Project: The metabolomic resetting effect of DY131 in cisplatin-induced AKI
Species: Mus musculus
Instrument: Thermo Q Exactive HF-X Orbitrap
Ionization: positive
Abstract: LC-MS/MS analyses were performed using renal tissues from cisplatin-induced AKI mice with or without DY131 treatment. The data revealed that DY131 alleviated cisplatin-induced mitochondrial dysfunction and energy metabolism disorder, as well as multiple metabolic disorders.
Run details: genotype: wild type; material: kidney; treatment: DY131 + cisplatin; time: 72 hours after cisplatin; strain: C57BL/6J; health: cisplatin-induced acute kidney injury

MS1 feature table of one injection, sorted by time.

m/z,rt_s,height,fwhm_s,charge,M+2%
221.1,307,4.0e4,8,-,-
934.9,307,3.7e4,5,-,-
793.4,307,3.4e4,8,-,-
771.0,307,3.1e4,8,-,-
949.6,307,3.0e4,8,-,-
313.0,307,2.6e4,12,-,-
111.1,308,3.6e5,13,-,-
199.0,308,3.3e5,23,-,-
200.0,308,1.2e5,29,-,-
202.1,308,1.2e5,18,-,-
298.1,308,8.1e4,10,-,-
339.0,308,7.6e4,17,-,-
1007.3,308,5.9e4,11,-,-
962.9,308,5.6e4,8,1,-
298.0,308,5.3e4,17,-,-
992.2,308,4.4e4,9,-,-
1007.6,308,4.1e4,9,1,-
240.0,308,3.9e4,13,-,-
210.0,308,3.4e4,6,-,-
792.5,308,3.3e4,12,-,-
836.5,308,2.9e4,9,-,-
70.1,308,1.6e4,8,-,-
213.1,308,1.5e4,7,-,-
134.1,309,1.9e5,5,-,-
215.1,309,1.4e5,4,-,-
158.1,309,8.0e4,7,-,-
98.1,309,6.6e4,14,-,-
1022.9,309,6.2e4,5,-,-
1006.9,309,5.6e4,7,-,-
993.6,309,5.0e4,7,-,-
1035.9,309,5.0e4,8,1,-
1021.9,309,4.5e4,10,-,-
993.9,309,4.3e4,6,-,-
268.1,309,4.1e4,11,-,-
992.6,309,4.0e4,8,-,-
803.5,309,3.9e4,8,-,-
804.5,309,3.8e4,8,-,-
978.9,309,3.3e4,7,-,-
858.5,309,3.1e4,6,-,-
375.1,309,2.5e4,7,-,-
260.1,309,2.3e5,5,1,-
825.8,309,4.9e4,8,1,-
793.0,309,4.3e4,8,1,-
212.1,309,4.0e4,8,-,-
804.9,309,3.5e4,8,-,-
232.0,309,3.0e4,4,-,-
815.2,309,2.8e4,7,-,-
782.7,309,2.5e4,10,-,-
248.0,309,2.3e4,5,-,-
225.2,309,2.2e4,7,-,-
246.1,310,2.9e5,5,-,-
281.0,310,4.4e4,8,-,-
1036.6,310,4.2e4,11,-,-
1023.3,310,3.7e4,6,-,-
848.0,310,3.7e4,6,-,-
837.0,310,3.4e4,8,-,-
101.1,311,1.2e5,14,-,-
100.1,311,9.8e4,16,-,-
97.1,311,8.2e4,19,-,-
195.0,311,7.3e4,19,-,-
723.4,311,6.2e4,7,-,-
217.1,311,6.1e4,4,-,-
836.7,311,5.6e4,9,-,-
767.4,311,5.5e4,5,-,-
837.3,311,5.5e4,5,-,-
701.4,311,4.9e4,4,-,-
679.4,311,4.5e4,5,-,-
811.5,311,4.1e4,6,-,-
825.5,311,4.1e4,6,1,-
816.1,311,4.0e4,4,-,-
1037.3,311,3.9e4,7,-,-
701.9,311,3.4e4,5,-,-
613.4,311,3.2e4,4,-,-
869.7,312,3.6e4,5,-,-
159.0,313,1.8e5,4,-,-
241.0,313,1.6e5,19,-,-
320.1,313,1.2e5,4,-,-
153.1,313,1.2e5,5,-,-
205.0,313,8.8e4,6,-,-
203.0,313,8.3e4,5,-,-
263.1,313,7.1e4,5,-,-
304.1,313,6.1e4,3,-,-
848.3,313,6.0e4,6,1,-
826.0,313,5.4e4,7,1,-
848.5,313,5.2e4,4,-,-
815.5,313,4.4e4,5,-,-
124.0,313,3.7e4,5,-,-
209.1,314,7.1e4,3,-,-
837.8,314,6.6e4,4,-,-
792.7,314,3.7e4,12,-,-
753.1,317,3.0e5,5,-,-
230.0,317,2.3e5,6,-,-
814.6,317,1.7e5,6,-,-
1020.1,317,1.4e5,4,-,-
1001.1,318,3.9e5,5,-,-
125.6,318,3.9e5,5,-,-
1018.1,318,3.4e5,5,-,-
395.0,318,3.3e5,7,1,-
270.0,318,3.3e5,5,-,-
330.0,318,3.2e5,8,-,-
175.1,318,3.1e5,6,-,-
171.1,318,2.9e5,11,-,-
149.0,318,2.4e5,5,-,-
938.6,318,2.4e5,5,-,-
147.0,318,2.1e5,34,-,-
314.0,318,1.3e5,6,-,-
332.5,318,1.0e5,5,-,-
94.1,318,9.5e4,5,-,-
148.0,319,1.5e5,13,-,-
154.0,319,1.4e5,8,-,-
236.1,319,9.0e4,6,-,-
398.0,319,7.8e4,9,-,-
226.1,320,2.9e5,4,-,-
262.1,320,2.4e5,3,-,-
155.1,320,1.1e5,18,-,-
773.1,320,1.1e5,7,-,-
387.0,320,1.0e5,7,-,-
88.1,320,7.2e4,15,-,-
96.0,320,6.0e4,14,-,-
523.0,320,5.3e4,4,-,-
414.0,321,2.9e5,10,-,-
139.1,321,2.3e5,12,-,-
83.1,321,1.3e5,20,-,-
100.1,321,1.2e5,10,-,-
103.1,321,1.0e5,8,-,-
237.0,321,7.3e4,6,-,-
256.3,321,5.1e4,5,-,-
158.1,321,3.4e4,10,-,-
334.0,322,1.3e5,4,-,-
269.1,322,1.2e5,5,-,-
124.1,322,1.1e5,5,-,-
209.1,322,8.3e4,7,-,-
152.0,322,4.0e4,6,-,-
72.1,323,3.3e5,5,-,-
271.2,323,1.7e5,6,-,-
318.2,323,1.0e5,5,-,-
153.0,323,7.1e4,21,-,-
247.1,323,6.6e4,11,-,-
326.1,323,6.6e4,6,-,-
359.1,323,6.5e4,6,-,-
244.1,324,2.8e5,4,-,-
242.1,324,2.7e5,7,-,-
122.1,324,2.5e5,12,-,-
159.0,324,2.5e5,6,-,-
219.0,324,2.1e5,4,-,-
155.1,324,1.4e5,9,-,-
344.0,324,1.2e5,4,-,-
391.1,324,1.1e5,5,-,-
344.2,324,1.1e5,8,-,-
279.0,324,1.1e5,6,-,-
228.1,324,8.7e4,6,-,-
383.1,324,6.7e4,4,-,-
407.1,324,6.1e4,5,-,-
309.1,324,5.4e4,7,-,-
259.1,324,4.2e4,5,-,-
199.2,324,3.5e4,9,-,-
291.1,324,3.3e4,7,-,-
320.1,325,1.0e5,5,-,-
101.1,325,9.3e4,14,-,-
293.2,325,5.5e4,7,-,-
129.1,325,5.4e4,10,-,-
91.1,326,1.5e5,6,-,-
332.0,326,7.0e4,10,-,-
144.1,327,3.9e5,5,-,-
203.3,327,2.4e5,3,-,-
128.1,327,2.2e5,14,-,-
310.1,327,1.4e5,16,-,-
304.2,327,6.5e4,10,-,-
307.1,327,6.0e4,11,-,-
261.1,327,6.0e4,7,-,-
345.1,327,5.4e4,7,-,-
195.0,327,4.8e4,10,-,-
288.3,327,4.0e4,10,-,-
256.3,328,6.5e4,8,-,-
94.1,328,6.2e4,10,-,-
194.2,328,4.5e4,10,-,-
225.2,328,4.0e4,7,-,-
316.0,328,2.8e4,7,-,-
277.1,330,2.1e5,4,-,-
98.1,330,1.3e5,7,-,-
361.1,330,7.7e4,6,-,-
225.0,330,5.5e4,9,-,-
430.2,330,5.4e4,9,-,-
255.1,331,1.2e5,5,-,-
125.1,331,8.2e4,15,-,-
146.0,331,6.3e4,6,-,-
152.1,331,5.1e4,7,-,-
157.1,332,1.3e5,3,-,-
339.1,332,9.3e4,4,-,-
90.1,332,5.6e4,7,-,-
194.0,333,3.1e5,5,-,-
156.0,333,2.2e5,10,-,-
290.0,333,2.2e5,4,-,-
314.9,333,1.2e5,6,-,-
294.9,334,3.1e5,12,-,-
223.0,334,1.2e5,18,-,-
380.8,334,1.1e5,5,-,-
316.9,335,3.5e5,6,-,-
392.9,335,2.8e5,8,-,-
280.9,335,2.8e5,6,-,-
